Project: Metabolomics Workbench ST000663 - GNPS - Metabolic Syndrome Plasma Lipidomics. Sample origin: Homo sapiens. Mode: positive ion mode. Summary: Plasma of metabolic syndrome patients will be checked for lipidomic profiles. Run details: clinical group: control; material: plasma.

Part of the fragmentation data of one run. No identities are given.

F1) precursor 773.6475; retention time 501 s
773.643 100, 755.629 9, 712.604 3, 632.632 66, 614.622 27,
392.387 2, 383.332 3, 264.267 6, 184.073 9

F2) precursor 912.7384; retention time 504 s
912.733 33, 854.692 100, 852.691 16, 795.686 6, 493.370 4,
184.073 10

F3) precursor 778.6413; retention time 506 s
778.642 100, 761.650 4, 761.609 5, 760.618 2, 743.661 7,
743.612 39, 718.505 3, 656.577 3, 627.518 3, 620.523 5,
603.527 4, 505.394 8, 491.344 6, 481.395 4, 479.368 21,
473.322 7, 430.096 4, 391.271 2, 372.108 2, 371.314 5,
357.066 4, 355.073 3, 341.022 6, 266.987 1, 237.041 5,
225.003 1, 221.048 5, 156.114 2

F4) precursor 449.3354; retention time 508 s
449.336 88, 59.064 100

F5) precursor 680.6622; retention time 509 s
680.661 100, 663.446 69, 607.386 20, 604.613 3, 551.324 15,
495.260 12, 264.266 6, 59.063 19

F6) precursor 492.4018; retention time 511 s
492.401 18, 475.294 42, 419.258 10, 419.234 24, 363.171 57,
307.105 4, 251.050 31, 102.128 100

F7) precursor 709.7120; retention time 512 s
709.714 100, 670.630 4, 670.606 8, 664.442 3, 622.616 9,
619.528 3, 604.618 1, 604.594 19, 586.592 2, 552.317 2,
504.414 2, 431.369 3, 264.268 7, 88.114 37

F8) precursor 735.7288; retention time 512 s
735.728 100, 718.532 2, 648.635 9, 648.612 4, 630.615 27,
589.456 1, 563.424 2, 479.307 1, 282.281 3, 264.270 6,
184.071 2, 88.113 42

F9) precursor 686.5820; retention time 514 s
686.581 100, 669.594 4, 669.417 1, 651.603 2, 651.576 4,
635.384 1, 635.362 2, 628.474 2, 448.337 6, 432.332 3,
431.083 3, 430.324 5, 430.095 3, 391.294 1, 391.276 5,
385.337 3, 385.325 1, 369.353 1, 359.025 1, 343.013 4,
339.281 1, 296.298 2, 283.043 2, 279.161 6, 266.996 1,
221.079 2, 149.025 1

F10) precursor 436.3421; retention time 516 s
436.337 100, 419.312 22, 229.933 16, 187.923 7, 149.026 57,
71.086 4

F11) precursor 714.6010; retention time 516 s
714.606 62, 385.342 5, 369.351 100, 203.181 5

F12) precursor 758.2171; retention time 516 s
758.218 100, 755.756 1, 741.188 1, 503.104 16, 474.996 1,
460.946 1, 429.085 11, 415.031 6, 400.984 1, 369.115 1,
359.025 2, 355.070 7, 341.017 8, 326.964 1, 299.060 4,
295.103 1, 285.011 1, 281.050 15, 267.001 1, 225.044 1,
221.083 4, 207.033 1, 149.046 1, 147.066 2

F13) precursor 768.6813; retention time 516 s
768.693 100, 768.672 54, 751.541 21, 751.512 11, 750.619 32,
627.563 19, 627.525 63, 579.531 75, 503.103 35, 495.399 35,
361.273 74, 310.307 7, 282.290 20, 282.273 7, 184.071 67,
121.021 6, 119.029 4, 88.116 35

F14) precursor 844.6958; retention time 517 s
827.663 100, 786.602 16, 786.576 7, 784.558 15, 767.474 4,
697.534 5, 682.652 11, 670.595 16, 659.594 5, 645.458 27,
645.442 4, 463.279 3, 463.257 7, 407.203 14, 351.133 21,
299.142 8, 243.080 15, 219.174 12, 185.080 8, 184.073 67,
177.129 3, 163.111 5

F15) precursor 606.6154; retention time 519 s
606.612 100, 589.521 2, 588.607 48, 546.346 2, 340.355 16,
284.299 1, 284.291 5, 279.105 2, 266.282 40

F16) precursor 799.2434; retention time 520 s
799.245 100, 738.586 4, 392.280 13, 391.287 32, 261.147 4,
167.056 3, 167.029 5, 149.023 8, 59.063 10

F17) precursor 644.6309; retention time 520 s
644.623 100, 467.523 2, 296.295 2, 278.281 20, 254.154 6,
185.093 4

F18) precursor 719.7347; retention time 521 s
719.728 100, 702.640 23, 702.538 68, 701.529 46, 690.629 75,
660.610 7, 632.624 29, 575.439 14, 463.315 19, 369.345 33,
184.070 16, 88.114 75

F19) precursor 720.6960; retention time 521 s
720.689 100, 605.541 15, 605.515 11, 590.463 15, 579.533 63,
391.297 25, 391.271 18, 369.359 24, 330.190 11, 330.169 11,
329.132 11, 313.148 26, 205.090 16, 184.078 9, 184.066 2,
167.033 8, 149.026 14, 88.112 12, 59.063 20

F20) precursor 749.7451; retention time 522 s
749.741 100, 689.566 4, 662.634 26, 644.636 27, 636.624 15,
600.599 14, 451.309 22, 433.312 24, 369.341 11, 309.301 8,
308.291 3, 102.131 14, 102.125 9, 88.114 28

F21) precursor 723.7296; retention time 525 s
723.728 100, 706.503 2, 636.627 8, 624.633 1, 618.615 24,
600.606 1, 370.351 1, 264.268 5, 250.252 2, 88.113 38

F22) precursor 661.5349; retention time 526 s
661.529 100, 555.155 3, 461.353 2, 439.350 2, 433.322 5,
405.296 2, 183.179 1

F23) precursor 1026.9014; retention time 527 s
966.628 5, 939.737 6, 636.622 55, 618.611 100, 600.605 5,
445.364 7, 430.375 4, 264.266 3

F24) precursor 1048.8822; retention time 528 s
658.608 100, 413.263 13

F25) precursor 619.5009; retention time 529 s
619.507 100, 602.270 1, 601.613 1, 601.591 1, 600.592 3,
591.518 1, 591.470 1, 575.158 2, 563.463 1, 563.441 7,
507.394 1, 414.263 2, 395.250 3, 370.359 1, 353.213 3,
297.147 9, 282.286 1, 265.272 8, 264.268 7, 251.256 2,
250.248 3, 243.102 2, 241.088 1, 228.266 3, 228.196 1,
225.089 1, 149.026 3, 88.113 1

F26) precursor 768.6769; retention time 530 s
768.674 100, 766.348 1, 766.179 2, 751.625 2, 751.507 1,
733.514 1, 710.604 1, 709.521 1, 706.591 1, 692.550 1,
686.642 1, 686.438 1, 671.541 1, 627.535 2, 627.517 1,
585.533 1, 579.532 13, 495.406 14, 467.370 18, 414.267 1,
389.303 1, 378.299 1, 363.280 1, 308.289 1, 282.279 1,
184.072 9, 89.117 1, 88.113 14

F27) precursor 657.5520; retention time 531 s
657.550 100, 640.416 17, 622.436 57, 592.369 58, 580.324 8,
552.513 68, 523.471 23, 440.374 59, 412.344 13, 384.318 45,
383.320 82, 370.301 6, 369.289 19, 338.087 24, 326.044 24,
59.060 8, 57.073 2

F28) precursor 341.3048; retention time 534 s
341.301 100, 306.248 11, 152.059 20, 125.957 5, 91.067 15,
88.115 2, 57.072 14

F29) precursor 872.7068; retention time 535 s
872.701 100, 812.605 2, 812.562 2, 184.074 18

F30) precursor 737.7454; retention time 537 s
737.743 100, 650.635 10, 632.631 25, 614.623 3, 264.267 5,
88.114 40

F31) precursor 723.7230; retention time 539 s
723.729 81, 706.624 4, 706.500 24, 705.687 4, 705.569 8,
663.507 3, 663.451 5, 650.639 30, 632.631 100, 614.620 6,
602.620 5, 264.268 33, 74.099 11

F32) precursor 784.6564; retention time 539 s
767.628 8, 749.620 100, 748.610 13, 748.584 4, 742.558 4,
725.502 4, 724.562 17, 680.552 3, 667.538 5, 599.488 6,
557.436 4, 545.445 4, 543.409 4, 463.353 3, 461.340 4,
432.350 5, 421.306 4, 407.295 3, 393.273 6, 285.186 3,
215.179 3, 203.105 4, 191.107 7, 184.073 78, 151.075 10,
149.131 3

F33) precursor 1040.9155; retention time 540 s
650.641 47, 632.631 100, 614.617 6, 264.267 7

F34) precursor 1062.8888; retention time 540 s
1062.896 54, 1045.840 12, 672.621 100, 413.263 13

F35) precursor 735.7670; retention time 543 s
718.608 22, 700.593 22, 700.399 5, 648.458 4, 636.660 9,
634.658 4, 628.263 8, 610.258 7, 602.521 25, 601.504 4,
576.503 4, 574.488 6, 548.471 4, 546.464 4, 520.436 8,
518.424 3, 492.420 3, 489.391 3, 464.375 12, 462.373 4,
461.358 7, 440.379 10, 439.379 10, 438.362 26, 437.363 18,
436.350 21, 435.348 14, 340.288 4, 339.289 6, 327.074 4,
185.077 7, 184.074 36, 102.129 100, 88.113 8, 59.063 15

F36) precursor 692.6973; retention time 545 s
692.693 100, 674.689 3, 657.575 29, 634.630 4, 577.532 1,
577.505 5, 414.265 1, 393.333 6, 369.355 5, 339.288 1,
313.265 3, 278.283 13, 264.255 2, 59.062 16

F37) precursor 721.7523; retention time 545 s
721.747 100, 703.688 9, 703.541 4, 692.043 4, 686.601 20,
653.701 3, 653.648 5, 635.642 7, 634.676 5, 634.649 15,
634.624 2, 622.658 4, 620.473 9, 619.509 7, 617.642 4,
606.547 3, 580.530 29, 563.442 5, 451.219 11, 424.384 3,
397.268 5, 370.351 2, 369.342 2, 338.279 5, 313.141 7,
266.309 3, 184.075 4, 149.028 2, 91.054 2, 88.113 43,
59.065 6

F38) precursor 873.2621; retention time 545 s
873.263 100, 854.692 7, 785.601 4, 785.569 1, 686.620 6,
599.497 7, 575.462 2, 573.443 1, 185.073 1, 184.071 17,
59.062 12

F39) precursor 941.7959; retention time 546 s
941.791 100, 924.698 1, 924.637 1, 924.585 3, 906.792 1,
905.741 1, 883.724 2, 881.707 1, 881.604 2, 881.561 1,
881.503 2, 854.699 7, 844.664 1, 837.650 1, 821.555 1,
705.430 1, 685.577 1, 685.555 2, 564.412 1, 430.391 1,
429.350 1, 415.344 1, 219.181 1, 184.073 12, 124.997 1

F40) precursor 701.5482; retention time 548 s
701.542 100, 642.489 5, 641.494 16, 641.473 4, 581.540 1,
581.521 1, 369.343 2, 333.204 3, 311.098 1, 184.071 4,
179.002 1
